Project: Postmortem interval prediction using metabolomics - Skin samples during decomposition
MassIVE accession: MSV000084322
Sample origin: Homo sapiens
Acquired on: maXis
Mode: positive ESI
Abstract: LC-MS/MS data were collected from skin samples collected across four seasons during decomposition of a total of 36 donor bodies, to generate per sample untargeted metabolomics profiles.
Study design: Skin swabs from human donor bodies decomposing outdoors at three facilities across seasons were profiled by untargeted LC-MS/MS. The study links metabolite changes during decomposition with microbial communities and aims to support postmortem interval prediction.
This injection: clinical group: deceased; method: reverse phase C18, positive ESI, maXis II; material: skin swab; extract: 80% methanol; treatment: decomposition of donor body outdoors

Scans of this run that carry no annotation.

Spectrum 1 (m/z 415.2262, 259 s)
105.064 9
113.092 7
125.104 7
175.109 8
189.113 12
191.044 6
205.089 6
227.126 8
235.139 8
245.070 8
261.046 6
261.109 100
262.124 14
314.172 6

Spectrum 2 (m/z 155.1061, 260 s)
83.085 7
87.080 4
91.055 3
93.064 4
95.050 3
95.085 17
109.101 100
110.106 22
113.058 5
137.068 3
137.095 34
138.102 3
149.970 3
155.105 69

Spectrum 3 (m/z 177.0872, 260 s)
98.979 6
107.045 10
177.086 100

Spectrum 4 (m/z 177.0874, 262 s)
131.091 100

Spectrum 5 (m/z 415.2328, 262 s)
97.102 36
175.049 20
189.124 29
227.138 23
253.825 21
259.076 30
261.049 22
261.111 100
277.070 21
351.056 21
397.172 22
397.233 27
399.205 22
413.293 24

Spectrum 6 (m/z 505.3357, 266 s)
99.046 10
143.099 9
233.047 16
233.079 96
261.110 8
262.112 11
265.142 14
267.161 22
293.167 12
295.166 9
330.140 9
407.090 9
503.254 16
505.329 100

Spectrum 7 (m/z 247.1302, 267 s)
85.018 7
87.052 6
98.071 8
124.050 7
124.093 4
125.086 5
177.163 6
245.200 7
247.130 100

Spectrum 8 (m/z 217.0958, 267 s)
105.028 100
178.991 47
181.112 48
183.141 43
195.100 81
196.967 50

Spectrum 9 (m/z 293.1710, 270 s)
91.052 18
109.095 13
123.043 52
127.110 11
135.050 12
135.119 13
183.098 58
192.113 12
235.131 27
236.133 11
277.211 19
291.117 11
291.153 30
293.168 100

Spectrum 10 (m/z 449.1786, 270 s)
219.048 3
227.123 2
233.081 5
241.145 4
245.138 4
259.149 2
271.193 3
293.173 3
307.158 2
333.093 12
415.231 2
429.230 3
447.262 7
449.173 100

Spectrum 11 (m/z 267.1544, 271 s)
105.016 7
107.082 7
109.062 6
110.060 6
121.101 6
163.077 8
205.047 6
209.115 6
213.146 7
219.070 6
227.026 6
231.140 12
251.163 6
267.152 100

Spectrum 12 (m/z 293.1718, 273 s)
93.069 30
95.026 15
111.083 41
123.043 57
165.091 21
183.071 29
183.098 100
184.103 28
233.118 23
275.203 29
276.210 36
277.167 24
277.213 17
287.111 29

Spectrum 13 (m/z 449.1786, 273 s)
191.061 3
193.124 5
205.079 5
227.128 6
229.072 11
233.074 11
298.180 4
333.087 6
351.172 4
433.281 4
446.301 4
447.214 5
447.269 7
449.175 100

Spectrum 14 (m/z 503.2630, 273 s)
127.118 9
201.132 12
202.141 9
227.132 11
233.079 100
261.112 39
262.090 15
262.118 17
265.141 23
267.155 16
293.223 9
321.148 10
344.149 9
501.276 12

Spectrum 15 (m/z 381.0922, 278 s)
121.099 57
137.044 48
145.101 52
163.087 55
174.064 48
179.119 48
223.098 42
225.133 43
323.084 46
325.231 46
355.109 54
379.161 100
379.212 58
379.251 66

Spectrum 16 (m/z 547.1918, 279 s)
81.073 2
190.093 3
233.080 27
261.107 3
307.152 3
307.188 2
309.212 3
335.170 3
337.104 100
338.077 7
338.109 19
339.104 4
365.142 3
545.330 3

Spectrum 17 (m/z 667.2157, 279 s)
236.062 9
249.057 9
261.112 9
335.203 11
337.106 69
338.073 10
338.105 11
349.209 9
351.198 15
353.095 100
354.092 10
355.103 11
355.274 9
365.131 16

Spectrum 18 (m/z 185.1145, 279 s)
125.095 8
149.096 8
157.087 6
167.135 5
185.115 100

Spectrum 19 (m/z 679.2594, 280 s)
243.090 2
335.158 4
335.197 7
335.224 6
337.104 48
337.166 2
338.109 11
353.097 5
365.135 100
365.241 3
366.051 2
366.140 19
367.139 8
677.396 3

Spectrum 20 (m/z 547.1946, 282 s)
149.065 4
162.091 3
181.087 3
227.141 3
233.080 15
261.118 8
335.101 3
335.184 10
335.218 5
337.105 100
338.106 17
339.241 3
545.291 3
545.345 5

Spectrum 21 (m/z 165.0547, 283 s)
84.958 4
106.017 5
121.030 7
123.124 2
143.985 3
165.052 100

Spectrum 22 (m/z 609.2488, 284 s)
227.132 13
291.127 13
335.149 12
337.102 22
338.108 21
347.204 12
365.129 86
366.130 12
377.200 12
429.175 18
489.217 18
549.235 30
607.371 11
609.253 100

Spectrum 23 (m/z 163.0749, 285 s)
101.102 9
105.034 32
142.105 2
161.071 11
163.071 100

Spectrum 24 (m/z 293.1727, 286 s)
123.044 15
159.087 6
171.110 9
195.029 7
195.107 6
211.058 8
215.135 6
219.088 7
235.133 31
236.135 7
274.176 7
279.109 7
285.051 6
293.169 100

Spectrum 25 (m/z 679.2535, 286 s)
147.116 3
335.219 5
336.099 2
337.021 3
337.104 51
338.110 16
363.169 3
365.133 100
365.209 3
366.139 24
367.088 4
367.129 6
435.172 2
677.364 5

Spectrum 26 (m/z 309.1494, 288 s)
97.068 11
107.050 13
138.048 13
154.057 11
162.067 25
163.075 24
171.086 13
193.073 11
235.071 20
255.103 21
277.119 11
289.182 15
291.194 16
309.149 100

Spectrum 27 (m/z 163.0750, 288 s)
105.033 18
163.073 100

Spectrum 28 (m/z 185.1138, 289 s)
93.072 9
167.109 7
167.137 7
171.964 6
185.114 100

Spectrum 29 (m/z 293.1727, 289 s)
101.051 20
123.084 19
125.089 14
177.168 86
191.170 14
201.170 15
210.116 15
223.116 16
265.133 21
273.188 20
275.171 25
277.215 24
289.765 16
293.170 100

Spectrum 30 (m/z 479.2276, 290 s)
191.108 3
233.078 100
234.083 12
249.135 2
269.132 26
270.130 2
377.250 2
443.323 2
477.252 4

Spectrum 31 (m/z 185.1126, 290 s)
121.108 38
143.081 56
146.993 73
160.939 42
167.106 100
169.134 63
172.980 35
178.927 39
183.042 59
183.100 52

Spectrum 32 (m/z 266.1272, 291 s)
123.113 44
125.099 46
145.088 38
163.075 69
173.070 100
189.053 36
191.079 34
219.057 63
238.101 60
247.127 75
247.162 66
248.158 57
249.135 64
250.150 36

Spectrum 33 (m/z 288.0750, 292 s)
92.058 61
99.018 63
106.859 61
125.135 69
127.092 54
151.118 45
163.078 45
167.101 72
167.135 56
175.136 46
193.115 72
233.074 58
235.199 66
251.205 100

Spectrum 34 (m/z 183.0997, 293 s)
83.090 100
113.964 91
159.933 52
159.947 49
159.975 57
164.144 79
165.079 51
165.149 63
166.095 73
177.983 76

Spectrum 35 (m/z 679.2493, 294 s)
261.130 3
335.087 5
337.103 51
338.108 10
351.208 3
363.182 4
365.133 100
365.190 4
366.022 3
366.141 29
367.136 8
367.239 4
381.139 3
677.257 5

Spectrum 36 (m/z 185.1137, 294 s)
109.079 3
139.111 10
143.997 7
167.039 5
168.101 8
173.126 2
185.114 100

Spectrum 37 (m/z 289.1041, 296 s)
99.072 6
113.090 7
119.060 6
159.030 6
173.074 5
215.175 9
233.069 9
239.019 5
247.062 6
253.211 10
269.219 7
270.181 5
281.044 6
289.105 100

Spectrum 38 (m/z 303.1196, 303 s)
139.112 6
145.052 7
149.060 11
149.082 7
155.037 6
161.099 7
163.080 6
164.076 7
164.104 9
187.111 6
196.156 7
227.185 6
281.093 8
303.120 100

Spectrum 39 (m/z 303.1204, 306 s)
95.085 6
99.079 3
107.020 6
181.082 3
187.105 5
195.133 4
205.157 4
247.153 3
267.029 4
267.186 4
280.090 3
286.177 4
301.142 7
303.121 100

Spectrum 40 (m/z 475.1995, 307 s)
105.031 50
117.091 69
149.020 38
149.058 100
163.078 81
193.082 45
233.085 17
261.108 35
265.135 22
341.098 22
355.159 16
473.237 22
473.344 19
475.206 73

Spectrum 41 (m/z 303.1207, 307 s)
123.078 10
131.086 12
171.070 10
181.120 14
191.057 12
199.909 9
207.174 8
215.026 16
231.183 18
243.019 7
261.101 13
287.216 9
301.135 9
303.120 100

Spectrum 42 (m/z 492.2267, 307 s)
105.039 22
117.075 26
117.095 53
149.062 28
163.074 100
221.119 27
237.070 60
261.103 25
265.111 42
335.218 25
337.103 29
341.103 27
371.193 20
490.329 23

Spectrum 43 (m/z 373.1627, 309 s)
161.138 27
163.060 33
163.074 34
179.069 28
191.068 57
192.063 22
193.138 24
281.121 23
337.253 21
339.209 39
357.245 26
357.277 21
371.274 100
373.157 92

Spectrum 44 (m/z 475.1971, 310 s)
105.037 18
133.089 18
149.025 32
163.077 100
164.082 29
173.131 16
221.116 26
234.073 14
237.083 15
239.121 22
261.104 16
415.198 16
455.273 15
473.268 27

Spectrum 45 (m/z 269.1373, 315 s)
93.065 35
123.116 34
147.070 46
174.128 37
181.109 40
189.115 40
233.237 52
237.177 38
243.046 33
252.177 32
253.186 47
263.046 41
267.138 100
267.170 63

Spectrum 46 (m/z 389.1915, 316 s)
93.076 6
111.081 5
125.099 5
149.034 7
163.055 15
163.078 6
196.128 5
213.168 5
261.116 5
341.144 6
369.216 6
387.196 5
387.240 7
389.193 100

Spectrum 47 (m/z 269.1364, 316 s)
121.103 6
147.114 7
169.113 5
178.174 6
189.123 4
209.190 4
215.174 1
227.033 5
229.210 8
249.188 6
250.150 4
259.103 4
267.149 12
269.135 100

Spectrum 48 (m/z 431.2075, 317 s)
105.034 21
119.084 19
148.067 20
149.062 100
150.053 18
163.080 54
221.113 73
222.112 28
239.136 23
261.116 19
265.141 63
343.165 23
415.229 26
429.288 17

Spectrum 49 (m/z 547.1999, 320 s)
167.066 4
206.081 3
226.134 3
233.077 22
261.119 7
295.081 4
335.185 3
335.223 9
337.105 100
337.189 3
338.106 18
339.107 3
429.272 3
545.355 16

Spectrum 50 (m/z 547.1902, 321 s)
171.096 3
233.079 14
261.114 4
267.157 3
307.140 3
335.224 11
337.104 100
337.221 3
338.101 15
339.082 3
545.180 4
545.247 4
545.282 6
545.345 10

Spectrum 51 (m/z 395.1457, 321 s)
95.069 14
126.039 14
156.020 14
157.031 16
175.030 17
233.086 26
251.013 20
266.112 18
357.151 16
375.258 15
377.288 18
379.280 21
393.133 100
393.230 32

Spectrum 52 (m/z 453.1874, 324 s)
138.052 18
149.051 52
171.076 15
180.972 17
260.175 22
275.200 16
281.156 17
317.227 16
331.167 16
379.179 15
405.196 15
417.264 21
435.263 27
453.185 100

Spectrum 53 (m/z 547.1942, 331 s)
233.078 12
337.104 100
338.105 15
339.095 2
545.156 2
545.186 2
545.303 5
545.340 5

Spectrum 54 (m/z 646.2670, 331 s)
149.024 8
149.059 33
315.120 34
316.089 3
316.128 8
317.122 3
331.171 3
332.152 7
333.166 5
333.198 13
337.032 3
337.104 100
338.106 7
407.195 3

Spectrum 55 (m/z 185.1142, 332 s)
105.037 26
123.893 10
163.040 14
163.932 12
167.107 10
179.000 15
185.114 100

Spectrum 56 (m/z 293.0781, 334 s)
125.057 7
135.110 7
149.057 11
151.100 12
163.112 19
165.124 8
183.096 11
193.092 7
193.155 6
273.253 8
277.214 12
291.177 9
291.250 8
293.081 100

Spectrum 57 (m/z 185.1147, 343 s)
105.017 10
109.100 10
144.001 5
167.113 7
181.951 9
185.113 100

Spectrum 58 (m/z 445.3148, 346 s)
182.089 4
183.110 4
209.071 3
227.122 4
234.060 3
241.088 4
251.130 8
271.145 3
277.135 5
278.235 4
303.082 3
425.235 4
428.318 5
445.313 100

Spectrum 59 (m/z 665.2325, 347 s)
227.171 2
277.102 2
337.104 70
338.108 15
339.112 2
351.119 100
352.106 7
352.130 7
353.129 2
663.435 12

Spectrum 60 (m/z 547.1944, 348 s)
233.074 13
246.157 3
261.109 27
262.125 6
265.109 4
337.104 100
338.108 22
339.109 3
340.109 4
345.184 4
490.312 3
526.315 3
545.294 6
545.350 12

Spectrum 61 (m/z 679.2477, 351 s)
337.104 50
338.104 9
339.094 2
365.134 100
365.194 3
366.083 3
366.137 22
367.128 3

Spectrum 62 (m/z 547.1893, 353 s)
117.091 2
233.075 18
234.074 4
261.113 9
278.191 2
337.040 8
337.104 100
337.230 2
338.107 18
339.109 5
489.323 2
544.340 3
545.314 6
545.373 2

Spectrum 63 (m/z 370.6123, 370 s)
97.102 8
105.033 76
106.038 6
163.074 100
164.070 9
169.083 5
203.094 8
217.157 5
252.976 5
253.021 5
311.046 5
335.301 9
368.146 8
368.426 4

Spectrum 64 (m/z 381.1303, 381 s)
163.083 13
227.061 11
261.059 11
261.108 67
262.095 18
284.164 9
347.259 9
359.224 9
363.296 20
379.093 13
379.153 49
379.259 14
379.287 12
381.136 100

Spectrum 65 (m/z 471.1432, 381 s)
89.062 13
102.067 9
149.051 9
165.090 27
189.102 9
209.102 9
221.141 10
233.073 9
261.110 44
325.132 11
469.147 9
469.300 10
469.350 14
471.142 100

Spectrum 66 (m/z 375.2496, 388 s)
91.061 4
133.083 3
149.134 4
159.026 3
163.076 5
177.108 3
178.092 3
195.128 6
227.161 3
238.850 3
301.117 3
341.197 4
371.213 3
375.248 100

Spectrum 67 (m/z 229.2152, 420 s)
85.104 10
93.073 7
95.079 7
117.089 10
128.113 9
133.097 8
135.090 10
145.116 8
159.140 12
173.159 16
187.179 9
191.169 7
211.097 18
229.213 100

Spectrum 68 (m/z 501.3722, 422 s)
97.105 2
98.064 1
177.051 2
239.129 1
257.139 1
261.109 6
263.126 2
265.133 1
269.126 1
426.487 1
481.354 1
499.264 1
499.373 11
501.377 100

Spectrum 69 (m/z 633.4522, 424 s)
149.062 1
261.109 2
262.114 2
275.210 2
337.105 4
366.122 1
409.106 1
508.196 2
617.455 1
630.186 3
630.232 5
631.240 4
631.442 2
633.451 100

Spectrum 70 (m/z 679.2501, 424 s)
337.103 44
338.104 9
365.020 2
365.134 100
366.138 19
367.119 3
677.229 2
677.481 34

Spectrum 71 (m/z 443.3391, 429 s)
89.053 3
149.057 5
165.115 4
233.071 4
247.137 4
259.031 5
271.207 4
275.178 3
297.140 3
333.104 6
409.327 3
441.307 8
441.343 5
443.335 100

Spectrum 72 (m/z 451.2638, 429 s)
89.064 12
125.062 7
177.111 8
197.124 7
201.167 6
239.123 6
253.216 7
431.358 7
435.228 7
435.366 27
449.277 7
449.308 7
449.389 7
451.261 100

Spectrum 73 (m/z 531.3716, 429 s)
85.095 5
99.082 7
108.083 6
115.072 6
117.090 7
123.119 5
233.079 9
253.066 6
289.202 7
305.161 6
529.286 6
529.326 15
529.369 9
531.379 100

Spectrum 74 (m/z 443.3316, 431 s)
107.068 4
149.133 4
175.109 5
179.067 6
225.154 5
233.080 11
259.252 5
269.193 6
333.113 6
389.173 6
425.341 5
427.311 5
441.337 6
443.333 100

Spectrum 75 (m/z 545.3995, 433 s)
100.121 5
115.072 7
142.173 4
233.071 11
245.183 5
248.162 4
337.100 25
337.143 4
338.100 11
359.209 7
360.216 5
381.176 4
543.391 6
545.405 100

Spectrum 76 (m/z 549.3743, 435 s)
115.068 3
131.069 4
251.185 3
253.191 4
267.145 3
327.261 4
337.104 30
338.077 4
338.120 4
546.344 3
546.404 12
547.360 6
547.398 8
549.375 100

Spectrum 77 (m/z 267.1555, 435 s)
173.134 64
249.134 100
265.148 100
265.239 96

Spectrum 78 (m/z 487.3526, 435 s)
113.024 4
134.101 5
175.147 5
195.093 5
199.160 5
209.111 5
237.154 5
245.171 5
268.199 5
269.118 4
400.245 5
484.315 6
485.347 18
487.354 100

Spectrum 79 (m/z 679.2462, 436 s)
335.201 2
337.018 2
337.104 52
338.108 10
365.040 3
365.133 100
366.081 5
366.135 20
367.132 4
514.403 4
675.918 3
677.234 5
677.423 6
677.482 9

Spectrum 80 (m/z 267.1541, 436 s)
135.089 5
163.147 8
179.140 5
209.126 5
249.725 2
250.033 5
251.286 5
263.068 5
265.145 5
267.158 100

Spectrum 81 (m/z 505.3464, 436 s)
171.066 4
218.033 4
327.190 5
337.157 4
377.171 6
385.190 4
435.376 4
455.339 4
467.350 4
502.343 4
502.392 14
503.235 4
503.342 5
505.349 100

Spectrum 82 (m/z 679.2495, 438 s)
231.151 2
337.102 49
338.103 5
365.025 2
365.138 100
366.138 17
367.132 3
514.403 3
676.443 3
677.226 6
677.344 3
677.437 4
677.506 2

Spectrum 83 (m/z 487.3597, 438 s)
85.092 5
216.127 5
241.197 6
249.169 5
253.251 6
255.082 5
365.321 7
371.209 6
427.335 6
455.322 5
473.186 8
485.346 32
485.388 7
487.357 100

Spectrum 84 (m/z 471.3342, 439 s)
161.124 12
185.007 11
189.113 9
203.022 13
213.005 16
233.061 19
233.078 10
261.089 19
287.077 11
299.251 23
343.135 12
399.207 16
469.332 17
471.336 100

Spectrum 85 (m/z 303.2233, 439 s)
89.017 21
107.069 29
111.123 15
145.067 34
145.086 100
146.092 47
201.146 32
214.197 14
290.299 8
300.364 3
303.226 47

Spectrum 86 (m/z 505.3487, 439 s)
85.104 7
95.092 9
107.084 6
139.110 8
151.112 6
269.029 6
271.245 6
301.112 6
314.244 6
502.302 8
502.378 60
503.342 26
503.385 13
505.348 100

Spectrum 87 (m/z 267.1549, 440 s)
97.098 3
233.175 3
249.141 5
264.102 5
267.158 100

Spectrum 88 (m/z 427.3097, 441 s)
135.113 10
165.171 11
171.122 11
195.146 13
235.255 10
247.153 11
279.257 10
287.192 14
299.262 21
411.328 22
425.290 13
425.312 14
425.346 12
427.309 100

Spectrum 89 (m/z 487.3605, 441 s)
99.115 8
159.118 5
178.083 5
261.136 5
274.985 5
279.154 6
357.100 6
371.193 7
409.339 6
412.143 5
484.376 8
485.288 6
485.332 29
487.354 100

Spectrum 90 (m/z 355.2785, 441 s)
79.020 79
175.096 30
197.084 54
199.105 40
234.105 54
319.288 42
331.310 41
332.315 30
335.266 28
337.263 28
338.266 47
353.119 40
353.236 100
353.313 42

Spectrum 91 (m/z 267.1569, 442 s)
95.084 8
183.114 11
195.178 5
243.956 7
265.136 8
267.155 100
